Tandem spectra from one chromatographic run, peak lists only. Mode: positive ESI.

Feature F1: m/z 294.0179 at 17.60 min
	55.940 / 4
	95.061 / 7
	95.068 / 5
	100.935 / 16
	102.946 / 18
	157.044 / 12
	172.111 / 18
	174.933 / 43
	184.114 / 28
	191.982 / 13
	202.962 / 25
	219.979 / 14
	266.163 / 100

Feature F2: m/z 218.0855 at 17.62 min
	70.070 / 14
	84.082 / 36
	95.054 / 6
	128.105 / 19
	152.109 / 8
	154.068 / 5
	156.098 / 28
	171.071 / 9
	182.116 / 15
	200.126 / 100

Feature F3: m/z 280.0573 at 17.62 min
	65.042 / 5
	91.055 / 4
	121.030 / 12
	122.033 / 15
	149.022 / 100
	150.026 / 60
	159.009 / 19
	159.071 / 4
	160.015 / 12
	161.027 / 10
	162.025 / 15
	165.025 / 19
	167.047 / 17
	174.051 / 7
	183.036 / 9
	201.050 / 12
	202.046 / 25
	211.065 / 6
	233.050 / 5
	262.172 / 7

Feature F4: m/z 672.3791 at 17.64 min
	185.135 / 4
	195.142 / 4
	213.150 / 19
	277.201 / 5
	295.212 / 17
	357.195 / 18
	672.376 / 100

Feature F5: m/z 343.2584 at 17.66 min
	69.073 / 30
	70.065 / 25
	156.136 / 100
	156.146 / 13
	186.134 / 5
	299.157 / 12

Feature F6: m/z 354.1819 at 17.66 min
	121.069 / 6
	154.067 / 21
	181.073 / 40
	181.082 / 17
	209.070 / 100
	223.099 / 35
	267.087 / 17
	354.182 / 29

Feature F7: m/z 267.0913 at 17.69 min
	56.967 / 9
	71.951 / 10
	81.004 / 14
	82.980 / 14
	160.986 / 19
	161.010 / 15
	174.876 / 20
	184.868 / 5
	184.884 / 16
	223.094 / 100

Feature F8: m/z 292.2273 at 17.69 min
	106.071 / 2
	107.073 / 4
	120.084 / 7
	134.094 / 6
	163.137 / 8
	176.146 / 15
	190.161 / 7
	202.165 / 2
	246.219 / 13
	248.157 / 2
	274.214 / 45
	292.228 / 100

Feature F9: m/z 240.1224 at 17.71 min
	53.041 / 17
	55.024 / 4
	72.944 / 10
	73.031 / 15
	97.966 / 18
	109.027 / 100
	139.966 / 28
	194.112 / 13

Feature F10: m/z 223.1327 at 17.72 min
	73.046 / 9
	75.024 / 5
	115.002 / 5
	118.997 / 11
	133.015 / 10
	160.952 / 8
	162.968 / 14
	164.986 / 6
	175.973 / 7
	176.973 / 4
	178.966 / 4
	189.020 / 8
	191.000 / 100
	207.030 / 81

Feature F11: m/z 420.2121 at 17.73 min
	86.101 / 12
	149.020 / 31
	150.026 / 21
	172.081 / 5
	183.134 / 18
	211.145 / 100
	239.144 / 5
	261.125 / 32

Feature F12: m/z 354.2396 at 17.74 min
	72.937 / 15
	82.988 / 4
	87.041 / 13
	155.110 / 11
	223.094 / 13
	354.243 / 100

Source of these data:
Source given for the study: vinegar
Instrument: Agilent 5977B,  TripleTOF5600
Material: commercial vinegar
Title: Comprehensive Metabolomic Comparison of Five Cereal Vinegars Using Non-Targeted and Chemical Isotope Labeling LC-MS Analysis
Keywords: GC-MS, LC-MS
